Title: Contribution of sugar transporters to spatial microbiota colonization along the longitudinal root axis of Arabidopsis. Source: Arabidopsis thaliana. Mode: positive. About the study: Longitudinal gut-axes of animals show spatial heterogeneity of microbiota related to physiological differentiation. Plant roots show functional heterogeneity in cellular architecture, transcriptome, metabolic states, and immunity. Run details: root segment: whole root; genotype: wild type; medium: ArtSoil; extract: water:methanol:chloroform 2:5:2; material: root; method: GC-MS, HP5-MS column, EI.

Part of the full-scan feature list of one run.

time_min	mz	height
16.74	352.275	3.1e3
16.74	143.052	3.1e3
16.77	117.036	3.1e4
16.77	339.267	2.2e4
16.77	98.071	5.8e3
16.77	145.067	5.8e3
16.77	96.055	5.6e3
16.77	84.056	5.2e3
16.77	199.113	4.6e3
16.77	264.242	3.7e3
16.77	78.028	4.9e3
16.77	185.097	3.2e3
16.78	262.225	4.2e3
16.79	337.251	8.3e3
16.79	314.283	6.4e3
16.79	91.053	1.2e4
16.79	80.059	1.1e4
16.79	107.084	9.3e3
16.79	105.068	5.5e3
16.79	122.106	3.8e3
16.79	173.128	3.2e3
16.79	93.068	1.6e4
16.79	78.037	7.5e3
16.79	108.091	6.8e3
16.79	335.236	5.7e3
16.79	119.083	4.1e3
16.80	299.068	3.4e3
16.81	357.108	4.0e3
16.83	337.251	5.7e3
16.84	103.055	4.1e3
16.84	217.100	1.1e4
16.84	364.176	6.5e3
16.84	394.178	5.0e3
16.84	189.074	3.8e3
16.84	305.130	3.3e3
16.84	393.170	3.2e3
16.84	393.173	3.1e3
16.85	202.103	3.8e3
16.86	357.166	2.3e4
16.86	221.082	3.7e3
16.86	372.189	3.3e3
16.88	79.041	2.5e4
16.91	78.023	4.8e3
16.92	312.267	3.3e3
16.93	131.053	2.3e4
16.93	359.293	2.2e4
16.93	185.097	1.4e4
16.93	313.253	1.3e4
16.93	74.047	1.2e4
16.93	143.051	1.2e4
16.93	95.084	1.1e4
16.93	133.064	1.0e4
16.93	257.190	1.0e4
16.93	98.071	7.8e3
16.93	297.222	7.5e3
16.93	187.112	5.8e3
16.93	97.098	5.7e3
16.93	243.174	5.7e3
16.93	159.082	5.3e3
16.93	78.025	4.8e3
16.93	215.144	4.6e3
16.93	93.068	3.9e3
16.93	89.040	3.3e3
16.93	84.055	3.3e3
16.93	85.047	3.2e3
16.93	356.307	2.9e4
16.93	132.059	1.9e4
16.93	201.129	1.8e4
16.93	69.069	1.4e4
16.93	81.069	1.0e4
16.93	67.053	9.7e3
16.93	83.084	8.2e3
16.93	61.010	7.3e3
16.93	171.082	6.8e3
16.93	297.290	5.8e3
16.93	72.038	5.6e3
16.93	271.206	5.1e3
16.93	111.079	5.1e3
16.93	241.159	5.0e3
16.93	299.236	4.1e3
16.93	69.030	3.9e3
16.93	97.064	3.8e3
16.93	202.128	3.8e3
16.93	71.084	3.7e3
16.93	109.099	3.6e3
16.93	227.144	3.5e3
16.93	199.112	3.1e3
16.97	204.098	7.0e3
16.97	318.145	9.7e3
16.97	131.035	7.6e3
16.97	155.052	3.8e3
16.97	230.107	3.7e3
16.97	109.028	3.6e3
16.97	381.113	3.1e3
16.97	422.112	2.6e4
16.97	243.118	2.2e4
16.97	407.089	2.0e4
16.97	398.113	1.7e4
16.97	191.089	1.5e4
16.97	369.109	1.5e4
16.97	344.147	1.4e4
16.97	217.101	1.2e4
16.97	239.054	1.1e4
16.97	497.138	1.0e4
16.97	242.112	1.0e4
16.97	271.114	9.9e3
16.97	270.108	9.4e3
16.97	394.117	9.1e3
16.97	345.140	9.1e3
16.97	317.118	8.8e3
16.97	387.137	7.8e3
16.97	81.033	7.8e3
16.97	308.063	7.7e3
16.97	370.114	7.7e3
16.97	305.139	7.5e3
16.97	129.068	6.5e3
16.97	433.202	6.0e3
16.97	389.123	5.7e3
16.97	244.117	5.6e3
16.97	285.020	5.6e3
16.97	225.047	5.5e3
16.97	169.067	5.0e3
16.97	432.194	4.9e3
16.97	156.059	4.9e3
16.97	181.065	4.1e3
16.97	367.094	3.8e3
16.97	381.108	3.5e3
16.97	469.143	3.3e3
16.97	371.112	3.2e3
16.97	111.026	3.2e3
16.98	255.084	1.6e4
16.98	133.013	1.0e4
16.98	373.087	9.4e3
16.98	207.030	8.6e3
16.98	133.045	8.2e3
16.98	395.121	4.1e3
16.98	319.146	3.8e3
16.98	327.121	3.7e3
16.98	218.100	3.2e3
16.98	306.143	3.1e3
17.02	78.023	5.0e3
17.04	217.099	5.8e3
17.07	393.170	3.9e3
17.07	103.056	1.2e4
17.07	394.178	8.8e3
17.07	172.094	8.0e3
17.07	217.087	7.9e3
17.07	305.131	4.5e3
17.07	365.179	4.5e3
17.07	395.176	3.9e3
17.07	133.057	3.9e3
17.07	393.173	3.4e3
17.07	143.052	3.3e3
17.07	130.066	3.3e3
17.07	364.174	6.8e3
17.07	189.074	5.6e3
17.07	221.082	5.6e3
17.07	305.135	4.1e3
17.09	81.033	9.1e3
17.09	331.154	7.5e3
17.09	233.098	3.3e3
17.12	133.028	3.3e3
17.12	206.075	5.0e3
17.12	296.121	3.9e3
17.15	252.175	3.8e3
17.16	84.044	1.1e4
17.16	135.055	5.8e3
17.16	110.059	5.2e3
17.16	158.062	3.4e3
17.16	130.032	4.8e3
17.16	202.089	3.9e3
17.16	297.103	3.8e3
17.17	267.999	4.3e3
17.17	400.983	2.0e4
17.17	295.101	2.0e4
17.17	415.035	1.7e4
17.17	266.999	1.7e4
17.17	503.103	1.3e4
17.17	326.967	1.3e4
17.17	324.986	1.0e4
17.17	534.967	7.1e3
17.17	265.022	7.0e3
17.17	475.001	6.8e3
17.17	296.103	6.7e3
17.17	369.118	6.6e3
17.17	433.081	6.5e3
17.17	399.003	6.3e3
17.17	460.953	6.3e3
17.17	489.052	5.7e3
17.17	458.970	5.0e3
17.17	279.068	4.8e3
17.17	339.037	4.7e3
17.17	205.055	4.3e3
17.17	327.965	3.8e3
17.17	325.984	3.7e3
17.17	651.140	3.7e3
17.17	359.061	3.6e3
17.17	413.053	3.5e3
17.17	577.121	3.3e3
17.17	133.041	3.9e3
